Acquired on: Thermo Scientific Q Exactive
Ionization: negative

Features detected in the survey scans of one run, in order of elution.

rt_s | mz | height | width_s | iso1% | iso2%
414 | 273.053 | 2.2e5 | 7 | - | -
414 | 187.109 | 7.1e4 | 17 | - | -
415 | 140.964 | 3.7e5 | 10 | - | -
415 | 207.081 | 1.1e5 | 7 | - | -
415 | 217.072 | 4.6e4 | 25 | - | -
415 | 83.050 | 3.7e4 | 8 | - | -
415 | 355.056 | 4.9e4 | 7 | - | -
416 | 122.976 | 3.8e4 | 18 | - | -
416 | 160.061 | 1.3e5 | 12 | - | -
417 | 152.002 | 1.1e5 | 16 | - | -
418 | 83.001 | 5.4e4 | 33 | - | -
419 | 141.070 | 3.6e5 | 15 | - | -
419 | 104.021 | 1.6e5 | 106 | - | -
419 | 140.962 | 9.5e4 | 2 | - | -
421 | 348.106 | 3.6e4 | 12 | - | -
422 | 131.035 | 3.6e5 | 50 | 6 | -
422 | 119.976 | 1.1e5 | 19 | - | -
423 | 320.092 | 2.7e5 | 10 | 12 | -
423 | 126.056 | 1.3e5 | 198 | - | -
423 | 296.052 | 1.2e5 | 16 | - | -
423 | 242.052 | 3.7e4 | 21 | - | -
423 | 347.103 | 3.0e5 | 13 | - | -
424 | 144.067 | 1.4e5 | 8 | - | -
424 | 170.046 | 6.5e4 | 7 | - | -
426 | 179.038 | 1.6e5 | 17 | - | -
426 | 165.038 | 5.9e4 | 98 | - | -
427 | 141.071 | 3.6e5 | 8 | - | -
427 | 403.134 | 3.3e4 | 18 | - | -
429 | 166.014 | 2.6e5 | 36 | - | -
429 | 206.058 | 3.8e4 | 17 | - | -
429 | 404.105 | 8.0e4 | 23 | - | -
429 | 483.133 | 6.0e4 | 16 | - | -
430 | 341.109 | 3.0e5 | 20 | 11 | -
430 | 123.858 | 7.6e4 | 17 | - | -
430 | 413.124 | 4.2e4 | 15 | - | -
430 | 299.202 | 3.2e4 | 147 | - | -
430 | 122.025 | 1.2e5 | 43 | - | -
431 | 193.035 | 3.0e5 | 11 | 7 | -
432 | 140.963 | 3.6e5 | 13 | - | -
432 | 99.009 | 1.9e5 | 8 | - | -
432 | 141.070 | 3.6e5 | 8 | 5 | -
432 | 129.019 | 2.9e5 | 57 | 7 | -
433 | 117.060 | 8.5e4 | 8 | - | -
433 | 83.050 | 3.3e4 | 5 | - | -
433 | 212.093 | 1.2e5 | 8 | 11 | -
434 | 179.038 | 1.6e5 | 10 | - | -
435 | 270.942 | 4.8e4 | 30 | - | -
436 | 784.149 | 3.9e4 | 8 | - | -
437 | 141.071 | 3.3e5 | 2 | - | -
442 | 304.115 | 3.8e4 | 12 | - | -
443 | 141.071 | 6.6e4 | 4 | - | -
443 | 216.830 | 6.5e4 | 20 | - | -
444 | 179.038 | 1.6e5 | 8 | - | -
444 | 123.946 | 8.6e4 | 22 | - | -
444 | 125.945 | 6.7e4 | 22 | - | -
445 | 182.009 | 4.7e4 | 13 | - | -
445 | 94.030 | 7.8e4 | 20 | - | -
445 | 125.855 | 6.6e4 | 16 | - | -
446 | 140.963 | 3.4e5 | 10 | - | -
447 | 123.858 | 8.5e4 | 16 | - | -
447 | 288.120 | 7.6e4 | 10 | - | -
447 | 83.001 | 4.9e4 | 37 | - | -
447 | 123.947 | 8.0e4 | 10 | - | -
447 | 125.946 | 6.1e4 | 8 | - | -
448 | 141.070 | 3.4e5 | 10 | - | -
448 | 250.031 | 1.9e5 | 16 | - | -
449 | 168.028 | 3.6e5 | 14 | - | -
449 | 141.071 | 2.8e5 | 4 | - | -
449 | 156.998 | 7.6e4 | 119 | - | -
449 | 290.023 | 4.3e4 | 16 | - | -
449 | 181.135 | 4.2e4 | 118 | - | -
449 | 332.034 | 4.1e4 | 18 | - | -
449 | 337.063 | 3.7e4 | 8 | - | -
449 | 519.075 | 3.7e4 | 11 | - | -
449 | 359.045 | 3.6e4 | 6 | - | -
450 | 228.049 | 1.4e5 | 10 | - | -
450 | 231.023 | 1.1e5 | 8 | - | -
450 | 315.081 | 4.6e4 | 7 | - | -
450 | 186.104 | 1.7e5 | 545 | - | -
450 | 123.858 | 8.5e4 | 14 | - | -
451 | 430.390 | 3.4e4 | 47 | - | -
451 | 497.093 | 5.2e4 | 11 | - | -
452 | 136.024 | 3.6e5 | 7 | - | -
454 | 132.965 | 3.1e5 | 4 | - | -
455 | 173.057 | 5.3e4 | 9 | - | -
455 | 288.066 | 4.5e4 | 15 | - | -
455 | 353.149 | 3.5e4 | 16 | - | -
456 | 179.038 | 1.6e5 | 23 | - | -
456 | 410.061 | 8.5e4 | 24 | - | -
456 | 305.907 | 7.5e4 | 6 | - | -
456 | 305.045 | 4.6e4 | 12 | - | -
456 | 344.032 | 4.5e4 | 15 | - | -
456 | 426.026 | 3.4e4 | 14 | - | -
456 | 141.071 | 3.2e5 | 4 | - | -
456 | 132.966 | 3.0e5 | 3 | - | -
456 | 304.061 | 1.3e5 | 12 | - | -
456 | 306.247 | 1.0e5 | 6 | - | -
456 | 404.044 | 6.0e4 | 10 | - | -
456 | 613.160 | 5.3e4 | 10 | - | -
456 | 679.106 | 4.8e4 | 12 | - | -
456 | 105.961 | 4.2e4 | 123 | - | -
456 | 125.950 | 3.5e4 | 24 | - | -
457 | 159.011 | 5.7e4 | 9 | - | -
457 | 178.963 | 4.2e4 | 19 | - | -
457 | 118.014 | 3.6e4 | 12 | - | -
457 | 236.988 | 1.9e5 | 9 | - | -
457 | 657.124 | 4.1e4 | 14 | - | -
457 | 206.942 | 3.4e4 | 138 | - | -
458 | 71.014 | 2.8e5 | 15 | - | -
458 | 321.087 | 1.6e5 | 18 | - | -
458 | 307.074 | 9.2e4 | 7 | - | -
458 | 95.952 | 9.2e4 | 26 | - | -
458 | 98.956 | 8.9e4 | 17 | - | -
458 | 635.142 | 5.9e4 | 9 | - | -
458 | 200.945 | 4.7e4 | 28 | - | -
458 | 235.991 | 4.6e4 | 9 | - | -
458 | 111.947 | 3.6e4 | 28 | - | -
458 | 305.056 | 3.6e4 | 12 | - | -
459 | 140.963 | 3.3e5 | 8 | - | -
459 | 272.089 | 2.2e5 | 14 | 11 | -
459 | 279.035 | 8.9e4 | 9 | - | -
459 | 100.004 | 7.6e4 | 40 | - | -
459 | 307.075 | 7.5e4 | 7 | - | -
459 | 276.029 | 3.5e4 | 10 | - | -
459 | 350.040 | 1.7e5 | 24 | 14 | -
459 | 79.957 | 1.4e5 | 28 | - | -
459 | 72.993 | 1.3e5 | 19 | - | -
459 | 224.068 | 4.5e4 | 14 | - | -
459 | 413.170 | 4.3e4 | 23 | - | -
460 | 140.964 | 2.7e5 | 4 | - | -
460 | 306.250 | 7.0e4 | 7 | - | -
461 | 132.965 | 3.1e5 | 4 | - | -
461 | 432.043 | 6.3e4 | 22 | - | -
462 | 410.563 | 5.3e4 | 8 | 57 | -
462 | 372.022 | 5.0e4 | 20 | - | -
463 | 247.971 | 3.4e4 | 20 | - | -
463 | 88.040 | 1.1e5 | 29 | - | -
464 | 132.966 | 2.1e5 | 4 | - | -
464 | 123.858 | 6.9e4 | 9 | - | -
464 | 125.855 | 4.3e4 | 11 | - | -
464 | 83.001 | 4.0e4 | 11 | - | -
465 | 140.963 | 3.2e5 | 7 | - | -
466 | 133.063 | 1.8e5 | 10 | - | -
466 | 141.071 | 3.3e5 | 6 | - | -
470 | 267.066 | 3.5e4 | 8 | - | -
473 | 179.038 | 1.6e5 | 8 | - | -
475 | 140.963 | 3.1e5 | 4 | - | -
475 | 160.061 | 2.4e5 | 13 | - | -
476 | 142.051 | 3.6e4 | 53 | - | -
476 | 182.043 | 3.3e4 | 13 | - | -
477 | 123.947 | 6.3e4 | 4 | - | -
477 | 133.064 | 5.8e4 | 4 | - | -
477 | 125.946 | 4.9e4 | 4 | - | -
477 | 217.108 | 3.8e4 | 9 | - | -
477 | 141.072 | 1.4e5 | 5 | - | -
478 | 140.964 | 3.0e5 | 4 | - | -
478 | 112.041 | 8.2e4 | 175 | - | -
479 | 606.074 | 2.0e5 | 13 | 18 | -
480 | 140.963 | 3.1e5 | 8 | - | -
480 | 179.038 | 1.5e5 | 5 | - | -
481 | 302.534 | 1.0e5 | 12 | - | -
481 | 228.932 | 3.4e4 | 41 | - | -
481 | 219.562 | 4.7e4 | 7 | - | -
482 | 141.071 | 3.2e5 | 15 | - | -
482 | 394.135 | 4.1e4 | 8 | - | -
483 | 157.872 | 1.2e5 | 49 | - | -
484 | 101.981 | 3.3e4 | 63 | - | -
485 | 141.071 | 3.1e5 | 4 | - | -
485 | 140.963 | 1.9e5 | 2 | - | -
485 | 221.800 | 1.6e5 | 44 | - | -
485 | 123.947 | 5.4e4 | 9 | - | -
485 | 159.869 | 4.9e4 | 45 | - | -
485 | 125.946 | 4.1e4 | 9 | - | -
485 | 83.050 | 3.7e4 | 9 | - | -
486 | 143.991 | 1.5e5 | 86 | - | -
486 | 179.038 | 1.5e5 | 7 | - | -
486 | 383.052 | 8.2e4 | 10 | - | -
487 | 382.550 | 3.6e5 | 11 | - | -
487 | 155.874 | 3.2e5 | 50 | - | -
487 | 162.960 | 3.9e4 | 41 | - | -
488 | 157.871 | 6.9e4 | 43 | - | -
489 | 140.963 | 3.4e5 | 5 | 5 | -
489 | 125.855 | 5.7e4 | 9 | - | -
490 | 176.984 | 4.0e4 | 78 | - | -
491 | 242.176 | 9.7e4 | 117 | - | -
491 | 247.843 | 4.8e4 | 41 | - | -
491 | 224.803 | 1.8e5 | 47 | - | -
491 | 223.798 | 1.7e5 | 43 | - | -
491 | 270.942 | 5.6e4 | 38 | - | -
491 | 328.984 | 4.9e4 | 39 | - | -
491 | 352.946 | 3.3e4 | 31 | - | -
491 | 310.935 | 3.2e4 | 36 | - | -
491 | 345.016 | 3.2e4 | 52 | - | -
492 | 141.070 | 3.5e5 | 4 | - | -
492 | 204.971 | 1.3e5 | 42 | - | -
492 | 226.801 | 8.3e4 | 47 | - | -
492 | 83.049 | 5.6e4 | 15 | - | -
492 | 286.974 | 6.5e4 | 39 | - | -
493 | 175.036 | 4.5e4 | 5 | - | -
494 | 140.963 | 3.5e5 | 6 | - | -
494 | 246.981 | 1.4e5 | 86 | - | -
494 | 225.796 | 8.8e4 | 41 | - | -
494 | 243.027 | 3.9e4 | 10 | - | -
494 | 217.108 | 3.8e4 | 12 | - | -
495 | 180.924 | 1.1e5 | 34 | - | -
495 | 83.050 | 3.8e4 | 16 | - | -
495 | 182.922 | 3.4e4 | 15 | - | -
495 | 258.038 | 3.2e4 | 7 | - | -
495 | 84.028 | 1.3e5 | 184 | - | -
496 | 179.038 | 1.9e5 | 8 | - | -
496 | 236.879 | 5.1e4 | 48 | - | -
496 | 245.845 | 4.8e4 | 38 | - | -
497 | 141.071 | 3.6e5 | 6 | - | -
497 | 123.947 | 7.6e4 | 6 | - | -
497 | 125.945 | 5.9e4 | 6 | - | -
497 | 413.124 | 8.0e4 | 6 | - | -
497 | 206.058 | 7.7e4 | 5 | - | -
497 | 83.049 | 5.6e4 | 14 | - | -
498 | 173.956 | 2.6e5 | 55 | - | -
498 | 259.119 | 1.4e5 | 165 | 14 | -
498 | 403.556 | 1.3e5 | 6 | 29 | -
498 | 304.115 | 9.0e4 | 9 | - | -
498 | 182.922 | 3.8e4 | 14 | - | -
499 | 271.999 | 7.0e4 | 62 | - | -
499 | 233.103 | 6.7e4 | 170 | - | -
499 | 217.108 | 4.9e4 | 6 | - | -
499 | 140.963 | 3.7e5 | 8 | - | -
499 | 123.858 | 7.9e4 | 22 | - | -
499 | 335.065 | 7.2e4 | 9 | - | -
499 | 83.001 | 5.8e4 | 22 | - | -
501 | 123.946 | 7.7e4 | 14 | - | -
501 | 125.945 | 6.0e4 | 14 | - | -
501 | 120.020 | 3.5e4 | 53 | - | -
501 | 141.000 | 3.2e4 | 7 | - | -
502 | 613.140 | 6.3e4 | 5 | - | -
502 | 270.003 | 1.9e5 | 58 | - | -
503 | 282.948 | 8.2e4 | 10 | - | -
503 | 118.942 | 6.3e4 | 9 | - | -
504 | 140.964 | 3.3e5 | 3 | - | -
504 | 98.956 | 3.0e5 | 7 | - | -
504 | 141.071 | 2.5e5 | 6 | - | -
504 | 200.945 | 2.0e5 | 8 | - | -
504 | 178.963 | 1.5e5 | 7 | - | -
504 | 151.026 | 7.8e4 | 50 | - | -
504 | 98.964 | 5.5e4 | 6 | - | -
504 | 97.959 | 4.6e4 | 7 | - | -
505 | 134.866 | 1.9e5 | 57 | - | -
505 | 216.909 | 6.8e4 | 6 | - | -
505 | 260.873 | 4.6e4 | 6 | - | -
505 | 238.891 | 3.6e4 | 5 | - | -
505 | 136.863 | 1.6e5 | 45 | - | -
505 | 189.040 | 6.5e4 | 8 | - | -
505 | 217.108 | 5.0e4 | 42 | - | -
505 | 194.928 | 4.2e4 | 6 | - | -
506 | 134.865 | 3.1e5 | 54 | - | -
506 | 138.860 | 3.5e4 | 40 | - | -
506 | 141.070 | 3.4e5 | 7 | - | -
506 | 565.048 | 2.2e5 | 6 | 19 | -
506 | 587.030 | 3.5e4 | 6 | - | -
507 | 103.957 | 1.9e5 | 59 | - | -
507 | 571.068 | 6.5e4 | 8 | - | -
507 | 136.862 | 5.9e4 | 41 | - | -
507 | 238.877 | 4.4e4 | 53 | - | -
507 | 568.057 | 3.2e4 | 8 | - | -
508 | 105.955 | 9.5e4 | 48 | - | -
508 | 192.988 | 6.4e4 | 12 | - | -
508 | 92.025 | 6.1e4 | 71 | - | -
508 | 189.052 | 4.7e4 | 8 | - | -
508 | 120.987 | 3.2e4 | 78 | - | -
509 | 202.029 | 3.6e4 | 56 | - | -
509 | 149.945 | 2.8e5 | 62 | - | -
510 | 175.025 | 6.3e4 | 12 | - | -
511 | 141.071 | 3.3e5 | 5 | - | -
511 | 123.858 | 5.1e4 | 18 | - | -
511 | 125.855 | 4.0e4 | 16 | - | -
512 | 140.963 | 3.2e5 | 9 | - | -
512 | 155.064 | 3.2e4 | 52 | - | -
515 | 141.071 | 2.6e5 | 5 | - | -
515 | 428.059 | 4.6e4 | 12 | - | -
515 | 393.541 | 4.5e4 | 7 | - | -
516 | 766.108 | 4.3e4 | 6 | - | -
517 | 275.125 | 1.0e5 | 8 | - | -
517 | 219.562 | 8.4e4 | 5 | - | -
517 | 171.006 | 2.7e5 | 9 | - | -
518 | 174.016 | 2.3e5 | 8 | - | -
518 | 302.534 | 1.1e5 | 5 | - | -
518 | 628.056 | 5.8e4 | 6 | - | -
519 | 141.071 | 2.9e5 | 6 | - | -
520 | 141.071 | 3.0e5 | 7 | - | -
520 | 140.963 | 3.2e5 | 12 | - | -
523 | 217.072 | 7.0e4 | 7 | - | -
524 | 540.053 | 1.9e5 | 7 | 17 | -
524 | 203.056 | 7.4e4 | 42 | - | -
524 | 141.071 | 3.1e5 | 7 | - | -
524 | 744.105 | 6.0e4 | 8 | 35 | -
524 | 684.084 | 4.2e4 | 7 | - | -
525 | 83.001 | 4.6e4 | 17 | - | -
527 | 229.012 | 3.8e4 | 12 | - | -
529 | 337.001 | 4.5e4 | 17 | - | -
529 | 142.925 | 3.7e4 | 17 | - | -
530 | 299.006 | 9.9e4 | 51 | - | -
530 | 300.049 | 3.9e4 | 11 | - | -
530 | 140.963 | 3.1e5 | 5 | 5 | -
530 | 118.927 | 5.0e4 | 21 | - | -
531 | 314.946 | 5.7e4 | 50 | - | -
531 | 256.996 | 4.4e4 | 48 | - | -
531 | 236.953 | 4.4e4 | 22 | - | -
531 | 323.029 | 1.6e5 | 10 | 11 | -
531 | 613.140 | 8.9e4 | 6 | - | -
531 | 161.936 | 5.8e4 | 15 | - | -
531 | 144.916 | 5.6e4 | 19 | - | -
531 | 221.060 | 3.7e4 | 17 | - | -
532 | 159.939 | 1.9e5 | 17 | - | -
532 | 100.926 | 7.1e4 | 21 | - | -
532 | 252.486 | 6.3e4 | 8 | - | -
533 | 218.006 | 1.5e5 | 55 | - | -
533 | 156.945 | 4.3e4 | 18 | - | -
533 | 117.929 | 1.8e5 | 29 | - | -
533 | 220.996 | 5.4e4 | 51 | - | -
533 | 97.931 | 3.2e4 | 19 | - | -
534 | 134.895 | 2.4e5 | 32 | - | -
534 | 114.934 | 8.6e4 | 27 | - | -
534 | 187.905 | 3.8e4 | 26 | - | -
535 | 129.019 | 3.0e5 | 19 | 7 | -
535 | 141.071 | 2.9e5 | 11 | - | -
535 | 174.992 | 2.7e5 | 61 | - | -
535 | 136.892 | 8.4e4 | 31 | - | -
536 | 568.058 | 6.0e4 | 7 | - | -
536 | 587.029 | 5.4e4 | 8 | - | -
536 | 83.001 | 4.2e4 | 11 | - | -
536 | 571.068 | 1.2e5 | 7 | - | -
540 | 165.019 | 2.3e5 | 11 | 9 | -
540 | 132.982 | 4.9e4 | 39 | - | -
541 | 148.906 | 8.0e4 | 22 | - | -
542 | 205.072 | 1.4e5 | 11 | 10 | -
544 | 161.046 | 2.5e5 | 12 | 6 | -
544 | 280.957 | 5.4e4 | 28 | - | -
545 | 410.563 | 5.4e4 | 6 | - | -
545 | 98.972 | 2.0e5 | 11 | - | -
545 | 173.045 | 1.3e5 | 178 | - | -
545 | 156.997 | 5.6e4 | 16 | - | -
545 | 356.104 | 3.4e4 | 22 | - | -
546 | 131.035 | 2.3e5 | 10 | - | -
546 | 297.107 | 4.6e4 | 7 | - | -
546 | 123.027 | 4.5e4 | 21 | - | -
546 | 96.976 | 1.9e5 | 20 | - | -
546 | 304.061 | 6.9e4 | 6 | - | -
546 | 198.954 | 6.5e4 | 31 | - | -
547 | 191.056 | 9.6e4 | 17 | - | -
547 | 189.040 | 8.3e4 | 24 | - | -
547 | 141.072 | 7.8e4 | 3 | - | -
547 | 354.061 | 4.4e4 | 5 | - | -
548 | 177.040 | 7.3e4 | 21 | - | -
548 | 195.906 | 5.4e4 | 39 | - | -
548 | 157.014 | 3.4e4 | 15 | - | -
550 | 205.035 | 1.5e5 | 14 | 8 | -
550 | 175.025 | 1.5e5 | 18 | - | -
551 | 448.004 | 1.3e5 | 10 | 12 | -
551 | 76.970 | 5.7e4 | 110 | - | -
552 | 169.985 | 3.0e5 | 8 | - | -
552 | 235.046 | 6.1e4 | 12 | - | -
553 | 168.043 | 3.9e4 | 14 | - | -
553 | 188.957 | 3.6e4 | 8 | - | -
553 | 96.977 | 3.3e4 | 76 | - | -
553 | 140.963 | 2.0e5 | 8 | - | -
553 | 259.022 | 1.3e5 | 9 | 11 | -
555 | 179.038 | 1.7e5 | 61 | - | -
555 | 95.980 | 4.9e4 | 94 | - | -
556 | 601.009 | 5.7e4 | 6 | - | -
557 | 289.010 | 2.5e5 | 7 | - | -
557 | 240.871 | 3.6e4 | 16 | - | -
557 | 252.486 | 3.8e5 | 6 | - | -
557 | 252.988 | 3.9e4 | 7 | - | -
557 | 289.512 | 3.5e4 | 7 | - | -
558 | 141.071 | 1.9e5 | 6 | - | -
558 | 505.979 | 1.6e5 | 6 | - | -
558 | 194.030 | 1.3e5 | 3 | - | -
558 | 282.958 | 4.6e4 | 2 | - | -
558 | 171.911 | 3.3e4 | 23 | - | -
558 | 260.976 | 4.9e4 | 5 | - | -
559 | 293.997 | 1.6e5 | 2 | - | -
559 | 173.009 | 1.6e5 | 8 | - | -
559 | 337.040 | 1.1e5 | 4 | - | -
559 | 164.021 | 6.1e4 | 11 | - | -
559 | 162.893 | 4.9e4 | 14 | - | -
559 | 298.932 | 4.8e4 | 7 | - | -
559 | 115.921 | 4.3e4 | 37 | - | -
559 | 161.009 | 4.2e4 | 10 | - | -
559 | 244.952 | 3.4e4 | 3 | - | -
560 | 96.939 | 3.5e5 | 2 | - | -
560 | 97.000 | 3.5e5 | 2 | - | -
560 | 217.016 | 1.1e5 | 5 | - | -
560 | 580.030 | 8.1e4 | 9 | 35 | -
560 | 336.887 | 7.2e4 | 7 | - | -
560 | 288.959 | 6.0e4 | 2 | - | -
560 | 322.045 | 5.0e4 | 8 | - | -
560 | 179.038 | 1.7e5 | 12 | - | -
560 | 152.986 | 9.6e4 | 8 | - | -
560 | 359.002 | 3.5e4 | 2 | - | -
561 | 284.911 | 2.0e5 | 4 | - | -
